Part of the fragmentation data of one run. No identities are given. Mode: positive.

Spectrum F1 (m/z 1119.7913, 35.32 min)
+++ >33%: 1101.351, 1067.046, 1075.543, 945.515, 895.472, 1108.400, 359.189, 940.928, 1076.524
++ 8-33%: 612.401, 648.391, 1040.258, 1105.099, 640.052, 703.782, 1034.631, 1059.821, 672.458

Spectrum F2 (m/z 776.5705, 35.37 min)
+++ >33%: 183.940
++ 8-33%: 758.591, 591.552, 716.759, 185.025, 759.636, 636.872
+ <8%: 635.741, 186.007, 746.514, 485.297, 748.484, 713.721, 407.195, 732.686, 731.750

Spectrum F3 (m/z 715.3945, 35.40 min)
+++ >33%: 603.270, 715.394
++ 8-33%: 659.331, 547.208

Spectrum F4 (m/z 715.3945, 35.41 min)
+++ >33%: 659.373
++ 8-33%: 603.321

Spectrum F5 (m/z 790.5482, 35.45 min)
+++ >33%: 605.618
++ 8-33%: 773.642, 772.594, 731.545
+ <8%: 591.302, 732.656, 184.131, 758.915

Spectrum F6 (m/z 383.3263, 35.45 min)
+++ >33%: 383.326
++ 8-33%: 175.109, 365.315, 95.084, 189.125
+ <8%: 109.100, 135.115, 159.115, 157.099, 121.063, 121.100, 177.125, 147.115, 123.115, 145.099, 133.099, 271.202, 119.084

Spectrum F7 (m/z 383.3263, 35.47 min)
+++ >33%: 365.302
++ 8-33%: 355.359, 189.080, 325.324, 271.158
+ <8%: 175.179, 229.227, 313.217, 245.184, 257.265, 323.228, 299.230, 203.107

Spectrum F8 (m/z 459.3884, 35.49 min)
+++ >33%: 403.221, 441.413, 442.367
++ 8-33%: 399.248, 423.283, 401.135, 413.481, 375.156, 383.326
+ <8%: 347.277, 371.226, 336.261, 325.254, 174.898, 329.184, 421.338, 380.195, 372.353

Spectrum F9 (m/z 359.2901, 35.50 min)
+++ >33%: 95.084, 109.100, 318.852, 123.115
++ 8-33%: 105.069, 97.100, 239.234, 137.131, 121.063, 111.116, 328.847
+ <8%: 269.962, 221.223, 151.146, 125.131, 165.161

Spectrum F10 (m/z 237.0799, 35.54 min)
+++ >33%: 195.033, 116.966
++ 8-33%: 134.977
+ <8%: 237.080

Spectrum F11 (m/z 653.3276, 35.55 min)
+++ >33%: 653.328, 597.265
++ 8-33%: 541.204, 367.198
+ <8%: 311.137, 184.071, 283.106, 337.188, 281.126, 171.135, 447.163, 297.121

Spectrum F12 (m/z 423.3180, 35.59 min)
+++ >33%: 405.349, 414.871
++ 8-33%: 406.212, 363.286, 387.346, 388.065, 365.160, 364.262, 239.199, 155.020
+ <8%: 367.376, 382.218, 217.052, 379.102, 380.248, 283.166, 339.060, 163.169

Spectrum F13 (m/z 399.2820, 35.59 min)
+++ >33%: 399.283
++ 8-33%: 199.070, 111.042, 381.310, 299.157
+ <8%: 129.053, 143.008, 101.058, 101.095, 98.983, 269.186, 173.094, 121.063, 363.299, 111.115, 296.290, 147.078, 247.239

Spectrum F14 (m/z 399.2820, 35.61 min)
+++ >33%: 299.153, 381.339
++ 8-33%: 255.158, 199.014, 273.248
+ <8%: 129.091

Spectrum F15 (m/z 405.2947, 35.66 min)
+++ >33%: 275.178, 261.084, 127.088, 387.387, 113.110, 247.133, 279.039
++ 8-33%: 289.242, 293.167, 141.180, 148.992, 99.099, 307.224
+ <8%: 361.071, 345.180, 386.698, 265.131, 369.130

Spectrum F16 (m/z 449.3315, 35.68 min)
+++ >33%: 431.313, 389.190, 432.329, 393.167
++ 8-33%: 375.334, 406.239, 372.959, 235.092, 361.409, 349.262, 440.906
+ <8%: 141.092, 391.280, 426.448, 315.195, 390.109, 417.367, 422.074

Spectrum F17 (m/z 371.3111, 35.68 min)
+++ >33%: 195.033
++ 8-33%: 116.966, 329.003, 129.053, 310.992
+ <8%: 111.043, 268.946

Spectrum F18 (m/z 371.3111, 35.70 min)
+++ >33%: 259.099, 355.052
++ 8-33%: 241.074, 328.983, 128.955, 146.977, 353.117
+ <8%: 195.063

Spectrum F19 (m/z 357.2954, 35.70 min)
+++ >33%: 316.854
++ 8-33%: 267.964, 115.037, 326.849, 227.922, 287.003
+ <8%: 237.917, 298.843

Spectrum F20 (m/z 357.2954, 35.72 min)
+++ >33%: 245.106, 115.035
++ 8-33%: 133.010, 339.254, 227.089, 340.117
+ <8%: 297.076, 113.038, 283.270, 325.224

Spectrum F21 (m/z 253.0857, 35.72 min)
+++ >33%: 168.981, 229.920, 108.925, 195.033, 116.966
++ 8-33%: 193.000, 132.961, 239.915, 126.935, 211.028, 150.954
+ <8%: 235.200, 95.084, 109.100, 150.971, 235.163, 207.207, 211.908

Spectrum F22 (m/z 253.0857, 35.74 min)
+++ >33%: 235.225, 194.965, 211.015, 193.063
++ 8-33%: 59.085, 217.153, 207.222, 197.232
+ <8%: 175.008, 169.010, 177.110, 151.086, 165.202

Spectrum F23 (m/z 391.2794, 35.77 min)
+++ >33%: 279.094, 148.962
++ 8-33%: 113.080, 261.012, 166.981

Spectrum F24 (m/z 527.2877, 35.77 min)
+++ >33%: 289.098, 395.211, 161.061, 123.046, 321.124, 259.087, 175.112
++ 8-33%: 175.076, 143.050, 145.066, 527.286, 339.149, 105.035, 109.030, 357.160, 91.020
+ <8%: 157.102, 133.030

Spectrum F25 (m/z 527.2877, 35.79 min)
+++ >33%: 289.028, 321.149, 395.169
++ 8-33%: 495.257, 413.204, 509.311, 439.274, 357.267
+ <8%: 259.058, 510.453, 518.957

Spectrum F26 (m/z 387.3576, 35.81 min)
+++ >33%: 369.305, 287.278
++ 8-33%: 233.242, 275.182, 219.158, 85.023, 247.219, 261.289, 193.209, 259.132, 301.262, 273.127
+ <8%: 221.126, 243.134, 207.172, 189.148, 331.330, 165.114

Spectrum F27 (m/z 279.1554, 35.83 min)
+++ >33%: 205.063, 261.250
++ 8-33%: 149.028, 167.104, 262.175
+ <8%: 215.047, 251.190

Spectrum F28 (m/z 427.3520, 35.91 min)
+++ >33%: 269.124
++ 8-33%: 287.177, 128.946
+ <8%: 409.236, 110.991

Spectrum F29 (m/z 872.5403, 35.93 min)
+++ >33%: 854.521, 687.656, 785.555, 855.619
++ 8-33%: 786.794, 787.441, 813.780, 816.503, 812.461, 788.124, 772.698, 444.261, 184.064, 848.454, 767.193, 769.587, 654.189, 703.080

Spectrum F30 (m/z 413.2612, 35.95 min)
+++ >33%: 301.073, 255.152, 395.266, 269.270
++ 8-33%: 396.333, 129.043, 273.249, 313.176, 287.267, 377.375, 355.235
+ <8%: 352.307, 171.085, 339.307, 353.302, 367.314, 335.171, 317.227

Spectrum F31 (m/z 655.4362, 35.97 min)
+++ >33%: 637.581, 599.326, 638.327
++ 8-33%: 639.152, 611.326, 515.329, 595.355, 299.300, 597.336, 610.334, 619.428, 466.462, 535.385, 251.173, 570.469, 646.388, 430.384, 479.444

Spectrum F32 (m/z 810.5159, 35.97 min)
+++ >33%: 184.070, 207.995
++ 8-33%: 120.964, 146.980
+ <8%: 124.998, 766.782, 603.532

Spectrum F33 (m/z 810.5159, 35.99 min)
+++ >33%: 793.601, 751.552, 792.488, 603.534, 625.579, 750.570, 723.537
++ 8-33%: 207.929, 801.354, 592.344, 712.689, 766.398, 626.592, 184.091, 634.634, 627.514, 725.410, 299.339

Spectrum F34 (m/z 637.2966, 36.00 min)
+++ >33%: 581.234, 525.172
++ 8-33%: 184.070, 393.081, 637.295, 337.019
+ <8%: 469.111, 185.074

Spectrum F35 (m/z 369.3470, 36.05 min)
+++ >33%: 369.349
++ 8-33%: 324.322, 327.074
+ <8%: 161.130, 175.146, 163.146, 149.130, 109.100, 243.207, 257.223, 217.192, 215.176, 189.161, 135.115, 95.084, 123.115, 203.177, 259.238

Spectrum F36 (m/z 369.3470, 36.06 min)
+++ >33%: 324.379, 327.102, 351.280, 243.167
++ 8-33%: 313.239, 161.116, 203.208, 175.108, 259.242, 257.185, 217.169, 163.166, 233.192, 229.193, 215.258, 273.260, 287.216, 285.128

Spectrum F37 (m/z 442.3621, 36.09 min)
+++ >33%: 424.321, 425.360, 382.243
++ 8-33%: 384.291, 369.325, 271.168, 399.313, 433.771, 406.421, 269.310, 383.127, 400.444, 345.115, 407.215, 356.958, 284.226, 340.307, 313.236

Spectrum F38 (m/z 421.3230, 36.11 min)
+++ >33%: 403.328, 365.334, 154.963
++ 8-33%: 404.275, 295.123, 363.176, 267.171, 389.239, 361.325, 309.195
+ <8%: 384.905, 375.428, 239.059, 390.239, 412.685, 380.149, 347.158, 377.387

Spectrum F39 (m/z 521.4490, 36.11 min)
+++ >33%: 95.084, 109.100, 121.100, 135.115, 123.115
++ 8-33%: 349.362, 97.100, 107.084, 149.130, 93.069, 111.115, 521.449, 431.037, 137.131, 179.076, 112.998
+ <8%: 225.081, 182.040

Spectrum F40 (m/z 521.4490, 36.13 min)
+++ >33%: 503.387, 504.348
++ 8-33%: 209.141, 265.276, 461.239, 367.402, 237.183, 463.330
+ <8%: 239.172, 462.187, 505.815, 135.060, 447.410, 391.389, 149.153, 505.190, 137.061, 476.965

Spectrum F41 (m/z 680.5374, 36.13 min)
+++ >33%: 262.249
++ 8-33%: 250.249, 280.260
+ <8%: 518.485, 502.490

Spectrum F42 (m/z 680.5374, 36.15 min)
+++ >33%: 500.538, 262.203, 518.507
+ <8%: 482.446, 662.547, 663.391

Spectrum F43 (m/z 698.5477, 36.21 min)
+++ >33%: 680.512
++ 8-33%: 518.528, 536.499, 681.450, 613.619
+ <8%: 600.604, 642.359, 369.078, 638.352, 184.005, 508.180

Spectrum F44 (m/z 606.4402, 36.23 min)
+++ >33%: 183.998, 588.435
++ 8-33%: 606.434
+ <8%: 597.881

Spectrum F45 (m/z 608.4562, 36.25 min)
+++ >33%: 184.010, 590.450
++ 8-33%: 591.369
+ <8%: 185.033

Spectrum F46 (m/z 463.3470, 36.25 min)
+++ >33%: 184.071, 124.998, 224.975
++ 8-33%: 98.983, 97.100, 155.008, 95.084, 128.952, 445.379, 164.918, 190.895, 132.091, 378.154, 392.032, 378.366, 378.336

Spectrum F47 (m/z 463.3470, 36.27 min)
+++ >33%: 445.351, 446.175
++ 8-33%: 403.193, 378.163, 154.961, 419.057, 343.305, 184.009, 413.406
+ <8%: 407.268, 243.102, 433.203, 427.311, 309.179, 345.006, 430.116, 365.242, 298.354

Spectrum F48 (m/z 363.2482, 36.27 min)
+++ >33%: 149.021, 322.848
++ 8-33%: 271.961, 332.845, 307.100, 239.002, 251.045, 341.819, 133.082
+ <8%: 321.904, 135.080, 323.853, 92.943, 242.941, 282.874, 147.177, 188.060, 94.889

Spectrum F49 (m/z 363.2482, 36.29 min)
+++ >33%: 247.023
++ 8-33%: 345.213, 265.144, 149.003
+ <8%: 346.277, 321.307, 195.007, 303.102

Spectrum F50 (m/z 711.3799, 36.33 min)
+++ >33%: 653.386, 693.498
++ 8-33%: 694.542, 613.709, 668.822, 591.639
+ <8%: 675.688, 651.206, 672.986, 652.467, 676.555, 680.903, 612.625

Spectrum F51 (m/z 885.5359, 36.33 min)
+++ >33%: 184.071
++ 8-33%: 341.242, 341.301, 185.074, 285.219, 625.515, 334.398
+ <8%: 679.000, 498.209, 162.969, 253.832, 516.656, 410.462, 262.902, 217.158, 660.456, 496.700, 118.855

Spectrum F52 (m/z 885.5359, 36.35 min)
+++ >33%: 625.514
++ 8-33%: 867.448, 341.340, 825.603, 868.413
+ <8%: 798.719, 267.307, 826.551, 842.259, 829.610

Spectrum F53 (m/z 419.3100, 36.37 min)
+++ >33%: 275.072, 293.097, 127.020
++ 8-33%: 401.370, 297.155
+ <8%: 149.029, 402.447, 265.219, 410.216, 335.012

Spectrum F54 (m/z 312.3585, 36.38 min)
+++ >33%: 312.358
+ <8%: 253.887, 172.203

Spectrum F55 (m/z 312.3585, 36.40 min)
+++ >33%: 294.145, 267.166, 295.097
++ 8-33%: 269.016, 234.059, 253.154, 284.329, 248.231, 296.126, 238.073, 271.098
+ <8%: 239.155, 183.080, 148.990, 180.101, 82.051, 139.024, 224.950

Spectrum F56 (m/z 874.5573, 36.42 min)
+++ >33%: 865.204, 689.655, 787.622, 856.747
++ 8-33%: 866.104, 789.604, 336.034, 857.609, 814.771
+ <8%: 667.542, 830.457, 564.389, 788.936, 855.877, 772.161, 553.377, 782.742, 831.209

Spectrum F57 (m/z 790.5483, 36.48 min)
+++ >33%: 605.551
++ 8-33%: 731.708, 730.962, 772.760, 773.484, 508.307, 436.225
+ <8%: 462.307, 706.058, 435.315, 758.689, 461.279, 649.518, 729.868, 510.195, 184.030, 636.668, 727.665

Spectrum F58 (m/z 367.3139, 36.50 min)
+++ >33%: 308.984, 349.245, 340.093
+ <8%: 307.116, 233.200, 331.385, 117.083, 324.166

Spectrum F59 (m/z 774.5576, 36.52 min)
+++ >33%: 184.003
++ 8-33%: 756.573, 757.554
+ <8%: 512.295

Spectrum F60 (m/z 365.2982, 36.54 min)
+++ >33%: 365.299
++ 8-33%: 203.050, 123.115
+ <8%: 95.084, 185.039, 137.131, 109.100, 97.100, 335.309, 323.201, 121.100, 266.998, 137.106, 335.771, 150.820, 124.848, 135.117, 333.860

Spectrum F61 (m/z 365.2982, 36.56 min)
+++ >33%: 347.299
++ 8-33%: 249.239, 305.121, 307.137, 348.124, 323.106, 320.336, 283.222, 123.148
+ <8%: 319.365, 280.941, 321.113, 235.210, 263.318, 245.142, 267.129, 337.272, 322.203

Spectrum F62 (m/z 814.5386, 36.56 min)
+++ >33%: 184.070
++ 8-33%: 207.995
+ <8%: 607.542

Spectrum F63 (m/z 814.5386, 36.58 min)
+++ >33%: 755.610, 797.554, 629.629, 796.621, 673.535, 727.505, 718.294, 207.935, 184.017, 596.292, 459.360, 512.228, 770.786
++ 8-33%: 754.576, 674.743, 782.293, 778.688, 716.649

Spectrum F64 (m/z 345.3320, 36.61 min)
+++ >33%: 327.272, 93.032
++ 8-33%: 253.260
+ <8%: 313.213

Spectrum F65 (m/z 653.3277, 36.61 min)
+++ >33%: 447.163, 353.183, 391.102, 653.328, 117.009, 245.090, 383.193
++ 8-33%: 323.173, 417.153, 401.204, 189.028, 241.059, 361.091, 211.049, 147.019, 259.010
+ <8%: 297.120, 369.178

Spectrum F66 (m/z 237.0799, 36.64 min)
+++ >33%: 195.033, 116.967
++ 8-33%: 134.977
+ <8%: 237.080

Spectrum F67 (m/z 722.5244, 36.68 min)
+++ >33%: 184.071
+ <8%: 185.074

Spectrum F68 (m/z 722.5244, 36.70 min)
+++ >33%: 496.301, 478.414, 722.533
++ 8-33%: 183.989, 705.575, 468.262, 704.451, 450.327
+ <8%: 496.903

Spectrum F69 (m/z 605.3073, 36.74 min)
+++ >33%: 399.120
++ 8-33%: 269.049, 225.004, 337.240, 335.140, 279.124
+ <8%: 161.091

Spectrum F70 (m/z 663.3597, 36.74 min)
+++ >33%: 184.071, 605.306
++ 8-33%: 495.259, 185.074, 551.319, 527.293

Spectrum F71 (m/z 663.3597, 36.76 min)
+++ >33%: 605.393, 607.368
++ 8-33%: 183.992, 645.400, 551.414
+ <8%: 527.223

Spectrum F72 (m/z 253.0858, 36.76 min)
+++ >33%: 168.982, 229.920, 108.925, 195.033, 116.966
++ 8-33%: 193.000, 132.961, 150.953, 126.935, 211.027, 239.915, 235.201
+ <8%: 109.100, 235.165, 196.166, 95.084, 217.192, 150.971

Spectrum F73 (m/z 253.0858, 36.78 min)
+++ >33%: 235.143, 195.007, 211.016, 193.019
++ 8-33%: 59.078, 217.177, 176.976
+ <8%: 175.039, 207.192, 236.190, 151.055, 179.188, 169.035

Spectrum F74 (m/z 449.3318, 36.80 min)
+++ >33%: 431.313, 389.392
++ 8-33%: 432.323, 393.137, 391.098, 413.482, 219.156, 315.174, 309.221, 255.060, 284.989, 404.476, 375.252
+ <8%: 308.147, 440.471, 181.109, 333.132, 314.038

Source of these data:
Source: Homo sapiens
Instrument: LTQ Orbitrap Velos
Strain: Calu-3
Extract: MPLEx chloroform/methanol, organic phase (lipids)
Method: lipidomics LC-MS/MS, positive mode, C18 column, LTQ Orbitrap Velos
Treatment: mock infection
Time: 24 h
Material: cultured lung cells, lipid extract
Study: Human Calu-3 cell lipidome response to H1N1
